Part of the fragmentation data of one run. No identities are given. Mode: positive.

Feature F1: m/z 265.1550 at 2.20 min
120.0792, 999; 265.1558, 504; 86.0940, 136; 121.0840, 97; 219.1506, 83; 157.1342, 74; 185.1315, 36; 203.1520, 35; 118.0850, 34; 147.1108, 34

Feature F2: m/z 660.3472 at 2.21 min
657.3318, 999; 660.3525, 873; 657.3828, 554; 342.2223, 480; 658.3333, 452; 383.2051, 361; 147.1143, 294; 157.0955, 242; 358.1605, 235; 342.1422, 231

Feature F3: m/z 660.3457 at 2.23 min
657.3398, 999; 657.3852, 897; 660.3387, 865; 658.3232, 597; 243.1327, 467; 415.7289, 449; 136.0747, 361; 244.1706, 351; 341.2195, 342; 283.1505, 282

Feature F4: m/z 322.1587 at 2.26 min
120.0787, 999; 322.1596, 419; 129.0996, 156; 267.1491, 121; 121.0821, 73; 84.0797, 70; 86.0929, 68; 130.0830, 62; 297.1772, 56; 175.1185, 51

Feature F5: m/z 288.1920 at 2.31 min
86.0942, 999; 288.1925, 555; 171.1115, 290; 129.1010, 259; 175.1079, 254; 157.0961, 169; 143.1170, 153; 118.0845, 143; 116.0700, 87; 132.0976, 55

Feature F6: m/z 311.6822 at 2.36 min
311.6822, 999; 120.0793, 995; 159.0750, 719; 131.0801, 431; 147.1110, 349; 130.0853, 247; 302.6769, 236; 86.0940, 215; 303.1772, 186; 260.1950, 165

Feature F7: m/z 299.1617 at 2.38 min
120.0791, 999; 299.1624, 291; 287.1516, 184; 166.0852, 125; 291.1497, 96; 276.1600, 80; 121.0825, 80; 157.1077, 72; 86.0938, 70; 185.1279, 54

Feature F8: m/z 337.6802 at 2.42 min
143.1164, 999; 244.1278, 984; 171.1131, 564; 147.0748, 337; 233.1257, 263; 120.0795, 262; 86.0933, 187; 261.1557, 165; 245.1312, 164; 136.0749, 160

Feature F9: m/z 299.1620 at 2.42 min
120.0786, 999; 299.1612, 304; 287.1475, 220; 291.1505, 189; 166.0876, 164; 86.0940, 153; 121.0830, 108; 276.1659, 103; 184.0962, 90; 84.0413, 75

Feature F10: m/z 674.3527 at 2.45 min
244.1295, 999; 674.3535, 742; 504.2445, 339; 557.3488, 175; 407.1953, 114; 245.1305, 114; 227.1044, 111; 505.2483, 98; 671.3489, 98; 171.1123, 97

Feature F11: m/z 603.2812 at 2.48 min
357.2146, 999; 603.2823, 898; 183.1488, 433; 211.1436, 280; 147.0775, 269; 260.1626, 199; 358.2167, 196; 344.1280, 166; 171.0734, 135; 457.2097, 134

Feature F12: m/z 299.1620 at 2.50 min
120.0789, 999; 299.1609, 410; 287.1494, 249; 193.1353, 176; 184.0967, 142; 166.0857, 128; 86.0933, 89; 291.1497, 85; 121.0843, 81; 141.0667, 79

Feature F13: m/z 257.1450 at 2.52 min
257.1458, 999; 86.0937, 816; 110.0698, 504; 234.1431, 435; 120.0803, 295; 251.1529, 275; 166.0603, 269; 235.1240, 118; 84.0789, 114; 252.1549, 112

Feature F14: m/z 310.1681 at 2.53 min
104.0512, 999; 310.1698, 894; 244.1651, 573; 217.1317, 255; 147.1125, 250; 286.1652, 158; 120.0778, 149; 130.0845, 134; 86.0934, 116; 245.1324, 97

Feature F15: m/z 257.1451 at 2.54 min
257.1471, 999; 86.0943, 901; 110.0690, 822; 234.1421, 493; 120.0786, 414; 251.1521, 345; 235.1113, 203; 239.1447, 174; 138.0635, 169; 166.0854, 142

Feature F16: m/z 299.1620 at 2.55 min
120.0794, 999; 155.0810, 482; 299.1631, 423; 127.0849, 265; 243.1708, 250; 285.1208, 250; 166.0866, 219; 159.0922, 203; 121.0835, 161; 291.1512, 152

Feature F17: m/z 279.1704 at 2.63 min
86.0939, 999; 279.1712, 770; 166.0831, 123; 120.0773, 92; 130.0478, 85; 248.1530, 64; 84.0802, 61; 136.0795, 61; 257.1556, 57; 273.1707, 51

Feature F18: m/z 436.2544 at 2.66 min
436.2548, 999; 86.0939, 328; 175.1196, 143; 427.7425, 104; 228.1343, 95; 244.0915, 76; 428.2584, 56; 288.2038, 54; 183.1142, 52; 271.1753, 52

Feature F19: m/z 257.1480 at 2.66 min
257.1459, 999; 234.1427, 778; 86.0934, 766; 211.1442, 668; 126.0549, 603; 98.0584, 578; 182.1176, 494; 166.0588, 407; 154.1218, 276; 110.0696, 269

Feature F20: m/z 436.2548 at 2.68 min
436.2566, 999; 86.0940, 315; 175.1189, 230; 228.1322, 194; 428.2569, 145; 183.1107, 112; 427.7419, 111; 244.0915, 108; 433.7608, 92; 120.0788, 78

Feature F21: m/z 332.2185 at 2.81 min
201.1228, 999; 219.1344, 743; 332.2204, 684; 173.1266, 627; 86.0939, 621; 132.1014, 302; 202.1259, 157; 220.1371, 129; 120.0790, 106; 201.0881, 74

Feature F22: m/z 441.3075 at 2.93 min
441.3094, 999; 229.1555, 504; 326.2434, 438; 195.1479, 360; 215.1388, 208; 86.0944, 206; 298.2449, 175; 116.0685, 169; 196.1364, 166; 324.2264, 149

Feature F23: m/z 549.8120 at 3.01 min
549.8120, 999; 129.1012, 362; 548.2540, 271; 302.1512, 116; 244.1630, 96; 256.1446, 93; 284.1398, 83; 127.0839, 66; 526.9922, 64; 159.0887, 58

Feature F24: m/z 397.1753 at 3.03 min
397.1753, 999; 86.0944, 227; 356.7113, 118; 380.7131, 116; 389.7290, 112; 390.2230, 85; 120.0777, 75; 395.2249, 58; 136.0763, 56; 84.0779, 52

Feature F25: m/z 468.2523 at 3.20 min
146.1166, 999; 436.2307, 892; 323.1463, 382; 395.6985, 382; 266.1257, 355; 468.2537, 275; 437.2337, 264; 257.1483, 259; 305.1367, 245; 275.1618, 223

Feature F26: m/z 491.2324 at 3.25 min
491.2350, 999; 376.1686, 284; 120.0787, 269; 263.1407, 174; 229.1567, 132; 104.0504, 125; 217.1289, 118; 86.0938, 115; 489.3029, 103; 229.0983, 101

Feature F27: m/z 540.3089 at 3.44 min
427.2546, 999; 428.2581, 226; 173.1284, 201; 340.1621, 179; 201.1227, 168; 453.2474, 165; 226.1199, 161; 424.2385, 129; 86.0949, 115; 330.2023, 99

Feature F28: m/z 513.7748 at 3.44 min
382.7105, 999; 136.0744, 732; 383.2102, 717; 263.1386, 357; 217.1333, 323; 235.1419, 323; 156.0769, 260; 513.7788, 231; 229.1564, 214; 337.2239, 171

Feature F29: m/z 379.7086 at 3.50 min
118.0840, 999; 217.1324, 527; 379.7105, 509; 102.0531, 505; 344.1826, 457; 143.1170, 416; 245.1255, 300; 321.1684, 299; 171.1126, 283; 307.1693, 261

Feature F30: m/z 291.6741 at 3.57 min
120.0789, 999; 86.0934, 423; 253.1652, 261; 166.0851, 185; 270.1982, 178; 132.0109, 115; 194.1220, 111; 81.0668, 95; 110.0686, 95; 254.1645, 88

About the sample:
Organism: Mus musculus
Instrument: maXis
Preparation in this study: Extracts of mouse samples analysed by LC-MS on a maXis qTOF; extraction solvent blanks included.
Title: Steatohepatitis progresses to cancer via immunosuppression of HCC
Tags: HCC, NAFLD, NASH
Accession: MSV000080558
